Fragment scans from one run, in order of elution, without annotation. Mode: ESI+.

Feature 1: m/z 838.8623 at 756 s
159.015=12,
174.133=4,
178.218=4,
227.029=90,
228.035=4,
266.053=4,
295.039=16,
363.049=68,
364.057=8,
405.055=4,
421.342=4,
431.062=100,
432.066=12,
434.070=4,
434.826=6,
464.036=5,
499.074=29,
500.143=5,
501.097=5,
516.067=4,
567.083=14,
569.113=4,
636.094=6,
651.091=4,
670.813=5,
703.092=8,
703.103=6,
795.864=4

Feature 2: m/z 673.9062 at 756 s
106.985=18,
159.015=17,
201.020=63,
223.741=14,
227.027=76,
245.012=14,
266.053=100,
269.029=13,
269.052=14,
295.030=14,
334.056=16,
335.105=19,
337.038=35,
337.068=16,
363.028=14,
363.051=15,
364.061=13,
401.029=15,
405.049=27,
431.057=15,
463.076=13,
470.093=15,
503.046=15,
535.119=14,
567.068=14,
607.638=17,
661.079=14,
670.679=15

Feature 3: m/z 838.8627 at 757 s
91.009=4,
133.146=4,
136.158=4,
159.017=17,
209.010=5,
226.187=5,
227.028=100,
228.029=7,
295.041=20,
295.096=6,
363.052=92,
363.104=4,
364.046=9,
421.038=4,
431.064=92,
432.071=9,
433.069=7,
499.077=58,
500.076=7,
503.066=5,
559.051=9,
559.437=4,
567.092=19,
570.589=5,
635.095=6,
703.120=9,
765.133=4,
771.126=7

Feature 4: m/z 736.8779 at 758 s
159.018=35,
160.027=12,
227.028=100,
229.034=9,
295.044=18,
321.306=12,
363.053=56,
364.051=10,
423.250=11,
431.062=59,
432.071=26,
433.132=9,
439.773=8,
463.044=10,
464.188=9,
470.518=13,
476.209=10,
487.086=10,
499.070=28,
500.066=9,
567.077=31,
635.102=14,
636.087=10,
637.099=13,
655.037=10,
703.101=12,
703.139=9,
734.813=9

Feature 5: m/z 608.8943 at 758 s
91.011=13,
106.992=12,
130.029=11,
149.115=14,
159.019=26,
198.036=13,
199.046=11,
201.020=100,
227.028=64,
227.074=15,
232.278=12,
243.019=13,
257.054=11,
266.053=57,
268.055=15,
269.035=10,
271.077=17,
295.043=19,
337.042=24,
360.388=10,
363.046=12,
377.114=10,
383.383=11,
405.035=10,
405.071=10,
431.061=12,
568.622=11,
576.600=13

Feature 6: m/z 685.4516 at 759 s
159.036=11,
198.041=11,
200.057=19,
201.021=11,
227.028=100,
231.005=12,
256.010=15,
266.049=29,
277.015=17,
285.007=13,
297.349=17,
329.354=21,
334.064=14,
337.032=13,
343.181=16,
353.026=14,
363.049=30,
397.374=15,
413.369=13,
431.063=20,
431.123=11,
457.363=11,
499.071=17,
500.099=16,
503.046=12,
618.654=12,
627.778=15,
682.817=11

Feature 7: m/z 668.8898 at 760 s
159.018=30,
176.963=11,
227.028=100,
228.026=6,
229.027=7,
243.006=6,
287.049=8,
295.040=7,
296.052=6,
337.046=6,
363.047=53,
364.053=7,
396.029=6,
431.059=32,
432.062=6,
433.050=6,
463.443=7,
465.365=7,
489.045=6,
499.071=28,
500.089=8,
501.082=6,
567.074=11,
628.080=6,
635.093=7,
665.676=7,
666.544=6,
666.699=7

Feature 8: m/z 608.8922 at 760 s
130.031=15,
133.032=16,
136.159=16,
159.015=32,
176.013=17,
201.020=100,
227.029=74,
232.137=19,
243.015=16,
251.201=14,
266.048=54,
269.022=14,
271.066=23,
295.033=26,
311.026=12,
337.040=11,
350.318=17,
351.325=18,
363.053=17,
369.332=13,
380.047=14,
435.165=11,
448.052=12,
475.532=11,
493.536=15,
541.643=11,
572.545=12,
583.004=14

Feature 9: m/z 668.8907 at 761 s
93.015=8,
135.095=10,
149.068=8,
159.017=11,
165.837=8,
174.988=10,
227.028=100,
228.043=10,
229.039=9,
243.009=9,
266.056=8,
295.035=31,
362.243=9,
363.048=47,
364.060=9,
365.052=10,
431.058=44,
432.074=12,
465.262=11,
473.053=17,
499.069=25,
500.092=8,
529.400=10,
567.074=26,
596.058=8,
635.089=23,
637.117=10,
666.555=12

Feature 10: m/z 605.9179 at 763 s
91.008=12,
108.091=15,
130.032=13,
159.014=18,
175.006=12,
198.043=15,
201.021=100,
215.809=13,
217.004=14,
227.027=74,
228.027=14,
243.013=17,
265.028=13,
266.050=95,
295.032=13,
337.037=13,
368.999=12,
375.366=10,
379.027=17,
380.043=10,
402.076=10,
479.521=10,
515.383=10,
536.435=11,
537.436=11,
543.470=15,
603.586=10,
603.703=11

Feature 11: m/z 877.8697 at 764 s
135.051=25,
159.019=20,
227.031=100,
228.031=49,
244.019=20,
266.057=43,
363.047=32,
431.064=47,
470.083=26,
471.112=22,
473.092=22,
489.230=24,
538.087=30,
541.084=24,
567.093=30,
606.096=78,
609.091=26,
635.102=32,
674.085=23,
677.109=27,
693.809=20,
717.177=22,
739.172=24,
742.111=35,
745.115=22,
810.119=38,
876.007=42,
876.126=20

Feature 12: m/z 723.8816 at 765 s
91.012=18,
135.044=18,
159.019=26,
227.028=100,
228.031=16,
266.060=23,
303.854=15,
337.035=19,
363.046=19,
402.075=33,
405.051=16,
406.074=19,
448.061=16,
449.039=15,
470.075=17,
475.103=15,
476.167=16,
499.067=27,
516.084=17,
538.120=16,
567.162=17,
609.085=15,
635.069=19,
654.035=15,
677.108=15,
685.657=32,
685.691=46,
721.813=18

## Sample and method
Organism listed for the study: Scleractinia
Instrument: maXis
Preparation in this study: Scrapings from ARMS units extracted and analysed by LC-MS/MS on a Bruker maXis qTOF.
Setting: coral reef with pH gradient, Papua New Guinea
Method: maXis qTOF LC-MS
Material: ARMS unit scrapings
Title: Papua New Guinea pH gradient ARMS
